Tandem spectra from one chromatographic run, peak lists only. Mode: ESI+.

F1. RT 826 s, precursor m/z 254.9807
No.|m/z (Th)|INTENSITY
1|75.050|39
2|115.011|240
3|117.973|434
4|149.952|256
5|163.925|248
6|166.979|256
7|174.914|310
8|176.082|356
9|176.989|302
10|177.930|341
11|183.932|349
12|196.903|349
13|198.947|263
14|200.072|356
15|200.951|271
16|201.946|395
17|213.945|209
18|216.954|349
19|217.952|356
20|218.914|349
21|220.897|341
22|221.964|341
23|234.979|999
24|235.274|101
25|235.964|302
26|239.931|194
27|242.950|248
28|252.985|318

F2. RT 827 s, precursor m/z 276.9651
No.|m/z (Th)|INTENSITY
1|113.974|186
2|117.984|196
3|134.955|220
4|149.040|182
5|151.088|191
6|164.949|201
7|172.953|196
8|177.933|191
9|182.916|186
10|183.924|163
11|184.933|210
12|184.992|220
13|185.960|253
14|193.942|201
15|196.219|158
16|198.949|837
17|200.952|225
18|213.942|163
19|216.962|272
20|227.961|268
21|231.961|196
22|233.950|234
23|234.030|172
24|234.976|999
25|252.957|177
26|252.985|177
27|259.135|205
28|275.202|306

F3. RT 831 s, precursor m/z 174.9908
No.|m/z (Th)|INTENSITY
1|106.999|366
2|115.060|534
3|116.983|346
4|120.963|386
5|134.960|188
6|136.963|544
7|138.972|455
8|140.996|139
9|145.905|218
10|156.982|415
11|158.983|386
12|168.981|366
13|174.994|999

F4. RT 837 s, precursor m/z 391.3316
No.|m/z (Th)|INTENSITY
1|149.036|999
2|149.967|109
3|164.941|363
4|200.951|354
5|251.114|300
6|254.907|390
7|258.953|127
8|264.954|336
9|277.217|336
10|278.873|418
11|286.099|363
12|305.166|363
13|316.904|218
14|323.894|318
15|326.899|309
16|327.219|45
17|333.238|245
18|334.890|363
19|336.918|390
20|341.993|372
21|353.889|291
22|389.262|327

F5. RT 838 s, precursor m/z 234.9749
No.|m/z (Th)|INTENSITY
1|96.917|410
2|103.964|358
3|107.944|547
4|113.972|389
5|115.976|358
6|131.987|379
7|134.952|421
8|137.978|442
9|150.980|368
10|151.940|484
11|154.945|757
12|154.978|484
13|155.936|536
14|157.948|505
15|166.974|610
16|168.937|421
17|172.961|526
18|184.983|410
19|185.982|431
20|190.975|547
21|198.944|999
22|203.964|452
23|206.986|473
24|213.991|442
25|216.969|389
26|222.973|410
27|230.961|526
28|234.975|568

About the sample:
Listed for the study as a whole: Acropora, Porites
MS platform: maXis
Extract: 70% methanol
Material: coral or algae tissue disc
Transect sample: D
Setting: Starbuck island
Method: maXis qTOF positive mode
Title: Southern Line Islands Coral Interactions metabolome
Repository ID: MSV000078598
